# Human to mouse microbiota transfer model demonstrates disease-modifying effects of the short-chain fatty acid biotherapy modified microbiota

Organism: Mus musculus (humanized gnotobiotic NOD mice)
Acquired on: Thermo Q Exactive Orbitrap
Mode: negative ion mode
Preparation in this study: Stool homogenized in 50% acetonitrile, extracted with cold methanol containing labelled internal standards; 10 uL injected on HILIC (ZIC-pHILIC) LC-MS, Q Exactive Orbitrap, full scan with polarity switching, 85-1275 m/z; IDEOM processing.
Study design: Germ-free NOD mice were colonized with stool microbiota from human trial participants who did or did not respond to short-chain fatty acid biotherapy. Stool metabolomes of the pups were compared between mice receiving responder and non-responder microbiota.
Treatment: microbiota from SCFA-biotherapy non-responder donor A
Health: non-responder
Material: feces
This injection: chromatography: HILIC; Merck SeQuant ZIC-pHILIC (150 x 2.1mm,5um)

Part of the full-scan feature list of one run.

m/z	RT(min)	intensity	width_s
191.0560	10.74	2.4e6	74
205.0352	10.74	1.8e6	16
142.5428	10.74	1.4e6	16
184.0977	10.74	9.7e5	12
192.0875	10.74	9.0e5	19
259.0456	10.74	7.4e5	20
202.0357	10.74	7.2e5	24
326.0879	10.74	5.5e5	9
253.0830	10.74	4.8e5	5
278.0770	10.74	4.7e5	12
96.9593	10.74	4.5e5	6
85.0293	10.74	4.4e5	19
121.0293	10.74	3.5e5	12
304.1036	10.76	1.9e6	68
239.0231	10.76	1.4e6	13
316.1516	10.76	1.3e6	33
257.1138	10.76	7.3e5	12
136.0401	10.76	4.9e5	31
180.9811	10.77	2.7e6	15
155.0098	10.77	1.6e6	12
141.0304	10.77	1.5e6	14
432.0601	10.77	1.5e6	15
434.0761	10.77	1.3e6	14
180.0665	10.77	1.2e6	14
114.0559	10.77	1.1e6	27
429.1985	10.77	7.5e5	49
322.0933	10.77	6.9e5	20
298.1049	10.77	6.8e5	12
398.1094	10.77	6.8e5	19
411.1374	10.77	4.9e5	17
215.1029	10.77	4.7e5	26
274.0930	10.79	2.9e6	47
389.1560	10.79	2.8e6	20
269.0425	10.79	2.3e6	15
187.0611	10.79	2.2e6	36
438.1040	10.79	1.9e6	17
303.0721	10.79	1.8e6	27
308.0805	10.79	1.6e6	18
206.0030	10.79	1.3e6	5
248.0775	10.79	1.2e6	22
220.0827	10.79	1.2e6	14
289.1408	10.79	8.5e5	16
227.0659	10.79	7.8e5	5
481.1457	10.79	6.1e5	7
222.0079	10.79	5.5e5	5
360.1422	10.79	5.1e5	7
146.0457	10.80	2.1e6	30
327.1195	10.80	1.6e6	12
105.0191	10.80	7.0e5	10
325.0918	10.80	6.8e5	9
207.0081	10.80	6.1e5	8
579.1454	10.80	5.7e5	14
412.1239	10.80	5.4e5	21
160.0400	10.82	3.3e6	15
370.1133	10.82	2.2e6	15
147.0317	10.82	1.7e6	15
330.1670	10.82	1.4e6	36
135.0661	10.82	1.3e6	17
224.0927	10.82	1.2e6	30
197.0566	10.82	1.2e6	17
496.1082	10.82	1.1e6	12
368.0983	10.82	1.1e6	13
258.0614	10.82	1.0e6	32
171.1025	10.82	9.6e5	45
94.0296	10.82	7.9e5	16
144.0452	10.82	7.1e5	11
384.0933	10.82	6.9e5	14
165.0665	10.82	6.5e5	23
193.0057	10.82	4.0e5	11
474.1260	10.83	3.3e6	9
93.0450	10.83	2.0e6	12
435.0800	10.83	1.9e6	10
282.0289	10.83	1.9e6	14
289.0558	10.83	1.7e6	15
339.0927	10.83	1.7e6	19
293.1141	10.83	1.4e6	34
111.0198	10.83	9.8e5	12
244.0192	10.83	9.7e5	16
535.1542	10.83	8.2e5	12
232.0724	10.83	7.5e5	16
463.1827	10.83	7.3e5	23
317.0863	10.83	7.2e5	12
134.0609	10.83	6.8e5	15
225.0768	10.83	6.6e5	35
346.1138	10.83	6.1e5	26
372.1288	10.83	5.9e5	17
250.0930	10.83	4.8e5	24
242.0224	10.85	2.6e6	16
188.0352	10.85	2.1e6	15
333.1299	10.85	1.0e6	41
281.0887	10.85	7.3e5	20
96.9596	10.85	7.2e5	6
266.1019	10.85	6.8e5	5
288.0716	10.85	6.3e5	7
272.1255	10.86	1.8e6	20
153.0291	10.86	1.5e6	11
164.0644	10.86	1.5e6	26
398.0546	10.86	1.4e6	11
275.1499	10.86	1.2e6	14
137.0713	10.86	6.9e5	8
158.0821	10.86	5.8e5	26
476.1194	10.88	1.6e6	11
351.0556	10.88	1.4e6	15
169.0505	10.88	1.3e6	17
246.0518	10.88	1.3e6	10
268.0202	10.88	1.2e6	17
128.0715	10.88	1.0e6	17
322.1148	10.88	7.5e5	24
297.1453	10.88	6.5e5	10
136.0345	10.88	6.0e5	15
263.0227	10.88	5.6e5	12
311.0767	10.88	5.3e5	17
251.0558	10.88	5.2e5	44
131.0348	10.89	1.8e6	17
318.0831	10.89	1.4e6	15
428.1188	10.89	1.4e6	11
433.0886	10.89	7.6e5	17
123.0557	10.89	7.4e5	31
299.0753	10.89	7.3e5	81
132.0451	10.89	5.1e5	11
410.1077	10.89	4.9e5	12
363.1292	10.91	1.4e6	18
365.0989	10.91	7.9e5	16
436.1237	10.91	6.2e5	9
114.0195	10.91	5.2e5	14
111.0450	10.91	4.7e5	31
91.0399	10.91	4.6e5	7
288.1087	10.92	1.8e6	81
307.0655	10.92	1.7e6	14
194.0933	10.92	1.6e6	11
255.1097	10.92	1.1e6	15
223.0822	10.92	7.8e5	25
387.1882	10.92	5.7e5	74
315.1199	10.92	5.2e5	20
150.1035	10.92	5.1e5	15
300.1374	10.92	4.7e5	8
351.1560	10.92	4.6e5	31
451.3283	10.92	4.4e5	27
109.0293	10.92	3.5e5	6
184.0328	10.92	3.4e5	11
563.1399	10.94	3.1e6	28
206.0834	10.94	1.8e6	5
220.0725	10.94	1.3e6	14
323.0772	10.94	1.3e6	19
397.1606	10.94	1.2e6	29
259.0937	10.94	6.0e5	15
225.1608	10.94	5.0e5	84
314.1231	10.94	4.5e5	6
264.0737	10.96	1.4e6	18
227.0411	10.96	1.2e6	11
166.0545	10.96	1.1e6	187
276.0974	10.96	9.0e5	13
342.1180	10.96	6.0e5	29
309.1453	10.96	5.7e5	16
270.1103	10.97	6.0e5	22
150.0421	10.97	4.4e5	8
376.1243	10.97	4.0e5	13
213.0878	10.97	3.9e5	14
338.0881	10.97	3.9e5	14
328.1516	10.99	4.2e5	10
281.0659	10.99	4.1e5	27
295.1298	10.99	4.0e5	24
140.0351	10.99	3.8e5	8
282.0967	10.99	3.6e5	13
319.0485	10.99	3.6e5	8
299.1369	11.00	2.1e6	17
325.1143	11.00	1.2e6	17
250.0388	11.00	6.1e5	25
129.0192	11.00	4.8e5	15
364.1512	11.00	4.8e5	6
257.0782	11.00	4.3e5	37
298.0922	11.00	4.2e5	51
171.0297	11.00	3.4e5	6
256.0939	11.02	1.9e6	31
307.1040	11.02	1.5e6	71
254.1032	11.02	1.4e6	19
175.0246	11.02	1.3e6	15
108.0503	11.02	7.9e5	10
226.9832	11.02	6.1e5	7
343.1026	11.02	4.7e5	17
147.0661	11.02	4.4e5	9
267.1094	11.02	4.0e5	14
388.1239	11.02	3.8e5	26
317.0859	11.02	3.6e5	23
264.1090	11.02	3.5e5	28
137.1044	11.03	1.8e6	17
120.0503	11.03	1.4e6	13
181.0870	11.03	1.0e6	15
131.0906	11.03	8.5e5	15
130.0508	11.03	6.4e5	16
281.1139	11.03	4.9e5	7
329.0859	11.03	4.7e5	56
287.0960	11.05	1.4e6	28
564.1425	11.05	9.0e5	30
453.1517	11.05	4.0e5	6
257.1023	11.05	3.8e5	20
211.0722	11.06	8.2e5	31
292.0821	11.06	5.4e5	25
173.0090	11.06	3.9e5	10
384.1295	11.06	3.7e5	10
